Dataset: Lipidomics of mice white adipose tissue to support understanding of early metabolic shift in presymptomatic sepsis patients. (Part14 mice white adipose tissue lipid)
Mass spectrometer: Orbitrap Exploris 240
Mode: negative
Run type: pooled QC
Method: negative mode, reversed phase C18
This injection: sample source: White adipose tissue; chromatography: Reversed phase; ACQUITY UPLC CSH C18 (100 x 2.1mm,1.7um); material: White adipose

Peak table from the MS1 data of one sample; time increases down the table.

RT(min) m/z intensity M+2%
13.05 1057.224 1.0e6 96
13.06 1214.153 3.9e5 61
13.07 610.541 5.5e5 -
13.07 1127.173 5.3e5 57
13.07 1055.092 4.8e5 -
13.07 1301.045 3.4e5 91
13.07 1136.066 3.4e5 106
13.08 1030.189 3.5e6 36
13.08 1037.195 6.7e5 73
13.08 1057.094 5.8e5 60
13.10 1110.118 2.9e6 90
13.10 1152.021 1.7e6 67
13.10 972.189 9.8e5 -
13.10 1150.024 8.7e5 -
13.10 1116.137 6.1e5 -
13.10 1126.170 3.7e5 -
13.10 1250.105 3.7e5 -
13.11 1162.051 1.4e6 57
13.11 1160.053 1.2e6 -
13.11 1090.153 9.7e5 39
13.11 1252.103 5.7e5 50
13.11 1170.083 5.7e5 83
13.11 858.622 4.4e5 -
13.11 1242.075 3.7e5 85
13.12 1063.137 2.8e6 58
13.12 1062.139 2.3e6 -
13.12 1061.139 2.1e6 -
13.12 807.103 6.1e5 -
13.12 921.150 5.3e5 63
13.12 1102.168 3.4e5 -
13.13 1139.153 3.7e6 99
13.14 752.341 6.4e5 -
13.14 1130.264 4.3e5 -
13.15 1231.202 1.4e6 47
13.15 1229.205 1.4e6 -
13.15 1192.097 1.2e6 75
13.15 1191.098 8.7e5 -
13.15 1151.189 8.2e5 -
13.15 681.512 7.8e5 -
13.15 951.233 7.1e5 69
13.15 1217.136 6.2e5 -
13.15 249.978 6.0e5 -
13.15 1026.243 5.5e5 -
13.15 1350.137 5.5e5 -
13.15 235.926 4.9e5 -
13.15 754.338 4.7e5 -
13.15 339.199 4.1e5 -
13.15 1349.138 3.5e5 -
13.16 1235.144 3.2e6 -
13.16 1291.171 1.0e6 54
13.16 1289.171 9.0e5 -
13.16 1181.197 6.3e5 -
13.16 1226.180 6.3e5 30
13.16 1212.157 5.2e5 -
13.16 1122.205 4.9e5 -
13.16 1025.240 4.6e5 -
13.16 1042.194 4.5e5 -
13.16 1281.155 4.5e5 -
13.16 461.116 4.3e5 -
13.16 745.138 4.0e5 -
13.16 1211.155 3.8e5 -
13.16 1150.093 3.8e5 -
13.17 1145.092 1.7e6 -
13.17 683.172 1.2e6 -
13.17 684.173 9.1e5 -
13.17 891.177 8.6e5 -
13.17 1055.046 4.3e5 -
13.18 1171.238 3.6e6 -
13.19 1180.124 3.1e6 79
13.19 1145.162 1.8e6 -
13.19 1056.043 1.0e6 -
13.19 802.125 9.0e5 -
13.19 1219.114 9.0e5 -
13.19 242.943 7.9e5 -
13.20 1125.268 3.4e6 100
13.20 877.212 2.2e6 91
13.20 304.914 1.4e6 -
13.20 275.322 1.2e6 -
13.20 1144.160 1.2e6 -
13.20 1215.105 1.1e6 93
13.20 274.822 1.0e6 -
13.20 325.184 7.1e5 -
13.20 275.572 6.8e5 -
13.21 803.196 1.8e6 -
13.21 203.074 1.7e6 -
13.21 804.197 1.6e6 -
13.21 1133.246 1.6e6 -
13.21 1097.204 1.5e6 -
13.21 275.073 1.1e6 -
13.21 1045.176 1.0e6 -
13.21 801.125 1.0e6 -
13.21 892.176 7.9e5 -
13.22 981.117 3.0e6 80
13.22 1155.192 2.2e6 -
13.22 1132.135 1.3e6 -
13.22 227.494 1.2e6 -
13.22 1282.154 9.8e5 -
13.22 201.071 9.3e5 -
13.22 1131.134 8.9e5 -
13.22 863.074 6.6e5 -
13.24 1172.237 2.1e6 -
13.24 921.150 1.3e6 -
13.24 1027.088 1.1e6 -
13.25 812.541 2.1e6 -
13.25 1043.184 1.1e6 -
13.25 874.513 7.3e5 -
13.26 891.176 1.0e6 -
13.26 1281.151 7.8e5 -
13.26 1284.149 7.5e5 -
13.26 1149.089 5.7e5 -
13.27 1221.186 3.3e6 -
13.27 1198.189 2.6e6 108
13.27 1040.215 8.3e5 -
13.27 770.570 8.3e5 -
13.27 1105.142 5.3e5 -
13.27 1056.234 4.3e5 -
13.27 1351.135 3.9e5 -
13.28 1188.158 2.4e6 -
13.28 949.163 2.0e6 -
13.28 995.076 1.9e6 67
13.28 952.158 1.1e6 -
13.28 1027.241 7.5e5 -
13.28 707.528 6.6e5 -
13.28 1015.089 5.1e5 -
13.28 982.225 4.2e5 -
13.28 669.120 4.0e5 -
13.28 1135.133 3.7e5 -
13.29 1289.171 1.6e6 -
13.29 1042.197 1.0e6 -
13.29 206.973 7.5e5 -
13.29 339.200 3.5e5 -
13.30 1057.225 1.2e6 94
13.30 1325.305 6.4e5 -
13.30 1323.306 5.6e5 -
13.30 1194.162 4.7e5 -
13.31 951.160 1.6e6 -
13.31 1211.156 9.9e5 -
13.31 1039.213 8.0e5 -
13.31 843.659 6.9e5 -
13.31 1367.185 3.4e5 -
13.32 1006.168 1.0e6 23
13.32 1033.185 7.4e5 -
13.32 1084.183 5.4e5 -
13.32 967.323 4.5e5 -
13.32 1303.200 4.2e5 -
13.32 1070.099 4.1e5 -
13.33 1041.199 1.1e6 -
13.33 817.644 7.5e5 -
13.33 1069.098 3.7e5 -
13.34 1071.097 5.7e5 -
13.34 1132.246 5.0e5 -
13.35 1213.155 1.3e6 55
13.35 1240.167 6.8e5 -
13.35 1133.231 6.7e5 83
13.37 1234.192 6.9e5 -
13.37 1262.133 3.4e5 -
13.38 817.157 9.4e5 58
13.38 1252.101 7.7e5 -
13.38 1250.104 5.4e5 -
13.38 1254.102 4.7e5 -
13.38 727.107 4.6e5 -
13.38 1260.133 4.4e5 -
13.39 1026.050 8.6e5 -
13.40 938.110 2.5e6 -
13.40 1181.188 1.6e6 -
13.40 1033.153 1.4e6 -
13.40 1102.189 4.7e5 -
13.40 609.557 3.8e5 -
13.41 1100.194 9.5e5 -
13.41 1167.213 5.5e5 -
13.41 1014.091 4.7e5 -
13.41 941.105 4.1e5 -
13.41 1184.201 3.8e5 -
13.42 873.670 2.6e6 22
13.42 1150.025 6.4e5 -
13.42 1027.273 6.2e5 -
13.42 982.118 5.6e5 62
13.42 981.117 5.4e5 -
13.42 1311.166 3.6e5 -
13.43 1061.138 3.4e6 108
13.43 953.124 2.5e6 77
13.43 1090.148 2.1e6 35
13.43 1162.055 1.7e6 51
13.43 939.109 1.5e6 -
13.43 1160.054 1.3e6 -
13.43 1093.150 1.2e6 79
13.43 1171.084 1.0e6 48
13.43 1026.020 1.0e6 -
13.43 1170.084 8.0e5 -
13.43 1152.022 8.0e5 96
13.43 1116.055 6.2e5 50
13.43 957.120 5.9e5 -
13.43 1253.102 5.5e5 -
13.43 846.621 5.2e5 -
13.43 941.657 4.6e5 -
13.43 1241.074 4.5e5 106
13.43 1193.093 4.5e5 -
13.44 778.575 1.8e6 -
13.44 1115.058 3.3e5 -
13.45 743.139 2.2e6 -
13.45 1020.221 8.4e5 56
13.45 802.575 4.6e5 -
13.45 847.656 4.2e5 -
13.46 843.659 1.1e6 -
13.46 834.189 6.7e5 -
13.46 728.108 4.7e5 -
13.47 727.108 5.4e5 -
13.47 819.157 4.6e5 -
13.48 1096.054 5.0e5 -
13.50 1244.074 5.8e5 -
13.51 1100.090 3.2e6 -
13.51 1153.187 3.0e6 -
13.51 1092.058 3.0e6 58
13.51 1151.188 2.2e6 -
13.51 1090.059 1.7e6 -
13.51 1205.100 1.4e6 87
13.51 1215.137 1.2e6 81
13.51 1204.099 1.1e6 -
13.51 1024.177 6.8e5 -
13.51 1185.182 6.7e5 -
13.51 1057.090 5.1e5 -
13.51 1302.043 4.1e5 -
13.51 1126.174 3.8e5 -
13.51 713.054 3.6e5 -
13.52 1030.182 3.1e6 31
13.52 1033.184 2.7e6 59
13.52 881.140 2.1e6 -
13.52 1110.117 1.9e6 93
13.52 897.153 1.9e6 -
13.52 1037.191 1.3e6 76
13.52 967.063 9.7e5 -
13.52 1103.170 7.7e5 -
13.52 1183.199 7.5e5 -
13.52 1240.074 4.7e5 -
13.52 310.931 4.2e5 -
13.52 241.802 3.5e5 -
13.53 1156.185 1.1e6 -
13.54 1303.203 6.4e5 -
13.54 1381.218 4.4e5 -
13.54 1305.204 4.3e5 -
13.54 1310.069 3.8e5 -
13.55 1042.124 1.2e6 -
13.55 1040.122 1.0e6 -
13.55 1032.092 9.4e5 -
13.55 461.116 7.9e5 -
13.56 833.189 2.6e6 80
13.56 1279.100 1.9e6 53
13.56 747.137 1.3e6 -
13.56 1277.101 1.0e6 -
13.56 953.132 8.8e5 -
13.56 849.110 7.9e5 -
13.56 639.127 7.6e5 -
13.56 640.128 6.2e5 -
13.56 1050.150 6.1e5 71
13.56 1428.118 5.6e5 -
13.56 507.121 5.4e5 -
13.56 1427.119 3.3e5 -
13.57 680.584 9.9e5 -
13.57 1205.279 6.4e5 -
13.57 851.109 5.3e5 -
13.57 1431.116 5.2e5 -
13.57 522.083 4.8e5 -
13.57 1191.229 4.5e5 -
13.57 1240.165 3.8e5 -
13.58 949.163 2.1e6 -
13.58 1120.141 1.4e6 -
13.58 1041.205 8.7e5 -
13.58 1108.117 8.4e5 -
13.59 921.149 2.6e6 76
13.59 936.203 1.4e6 -
13.59 935.202 1.2e6 -
13.59 714.056 9.1e5 -
13.59 241.553 4.1e5 -
13.60 1031.157 3.0e6 -
13.60 1254.147 1.8e6 94
13.60 1253.151 1.4e6 -
13.60 845.151 6.9e5 -
13.61 936.112 1.9e6 -
13.61 938.109 1.5e6 -
13.61 995.078 1.4e6 -
13.61 567.088 1.2e6 -
13.61 1193.099 1.2e6 -
13.61 713.055 1.2e6 -
13.61 201.071 9.3e5 -
13.61 1116.295 8.4e5 -
13.61 227.495 8.4e5 -
13.61 568.089 8.3e5 -
13.62 878.214 3.7e6 27
13.62 1200.287 3.2e6 58
13.62 389.094 2.7e6 -
13.62 1199.286 2.5e6 -
13.62 1176.110 2.3e6 -
13.62 1221.183 1.9e6 -
13.62 203.074 1.6e6 -
13.62 1227.207 1.4e6 -
13.62 1025.239 8.6e5 -
13.62 294.077 8.3e5 -
13.62 227.491 7.1e5 -
13.62 1208.267 6.4e5 -
13.64 1174.465 3.3e6 -
13.64 877.212 3.3e6 -
13.64 299.044 2.4e6 -
13.64 996.078 1.4e6 51
13.64 293.578 1.2e6 -
13.64 293.828 1.2e6 -
13.64 293.327 1.0e6 -
13.64 521.083 9.7e5 -
13.64 1161.151 9.4e5 -
13.64 1025.260 9.0e5 -
13.64 1028.260 8.6e5 -
13.64 1147.180 6.2e5 -
13.65 1090.126 2.2e6 -
13.65 925.663 1.7e6 -
13.65 1131.134 1.4e6 90
13.65 778.576 1.3e6 -
13.65 371.066 1.0e6 -
13.65 993.651 8.8e5 -
13.65 1027.262 6.9e5 -
13.66 861.183 2.7e6 60
13.66 935.111 2.3e6 -
13.66 706.599 2.1e6 -
13.66 937.110 1.4e6 -
13.66 833.188 1.3e6 -
13.66 789.145 7.7e5 -
13.66 804.196 6.2e5 -
13.67 889.196 1.6e6 70
13.67 1032.157 1.4e6 -
13.67 834.622 1.3e6 -
13.67 639.127 1.2e6 -
13.67 859.204 1.1e6 -
13.67 727.107 7.0e5 -
13.68 1151.188 2.3e6 -
13.68 899.647 1.4e6 -
13.68 939.107 6.7e5 -
13.68 967.634 4.9e5 -
13.69 1153.187 3.1e6 55
13.69 1213.157 6.5e5 97
13.69 1212.155 5.2e5 -
13.69 851.110 4.6e5 -
13.69 1259.143 4.2e5 -
13.69 1133.255 3.7e5 -
13.70 1272.209 1.3e6 -
13.70 1413.158 4.1e5 -
13.71 1262.180 1.4e6 -
13.71 1291.172 1.1e6 -
13.71 1380.221 6.9e5 -
13.71 1227.223 6.5e5 -
13.71 1252.149 6.4e5 -
13.71 1129.262 6.4e5 89
13.71 1284.095 4.9e5 -
13.71 1211.154 4.0e5 -
13.71 1385.162 3.9e5 -
13.72 1324.106 9.3e5 88
13.72 860.638 6.0e5 -
13.72 870.668 4.4e5 -
13.72 754.575 4.0e5 -
13.72 1258.145 3.9e5 -
13.73 1304.208 5.2e5 -
13.73 1145.186 3.6e5 -
13.74 1009.130 1.5e6 -
13.74 1292.173 8.9e5 -
13.74 844.652 8.0e5 -
13.74 1013.128 5.4e5 -
13.74 683.528 4.8e5 -
13.74 886.654 4.6e5 -
13.74 1069.096 4.2e5 -
13.74 445.084 3.9e5 -
13.74 1214.161 3.6e5 -
13.75 1205.060 1.7e6 -
13.75 1295.109 1.1e6 -
13.75 1251.066 9.9e5 108
13.75 206.973 9.0e5 -
13.75 1057.244 6.8e5 -
13.75 1084.148 6.7e5 -
13.75 1330.195 6.5e5 -
13.75 1065.223 5.5e5 -
13.75 1104.180 4.9e5 -
13.75 844.606 3.7e5 -
13.75 1148.182 3.4e5 -
13.77 1328.195 1.5e6 -
13.77 1085.218 1.1e6 101
13.77 1381.219 7.1e5 59
13.77 1379.219 6.2e5 -
13.77 325.184 4.9e5 -
13.77 1447.125 4.8e5 -
13.78 1337.067 7.4e5 -
13.78 1323.305 4.6e5 -
13.78 1384.075 4.5e5 63
13.78 1040.122 4.3e5 -
13.78 1440.191 3.8e5 -
13.78 1342.062 3.5e5 -
13.79 521.083 2.5e6 32
13.79 862.184 1.9e6 34
13.79 1427.117 1.2e6 -
13.79 1051.151 7.5e5 41
13.79 1050.150 6.9e5 -
13.79 1183.200 5.8e5 -
13.79 1215.136 5.1e5 -
13.79 1174.201 4.3e5 -
13.80 1222.127 2.8e6 -
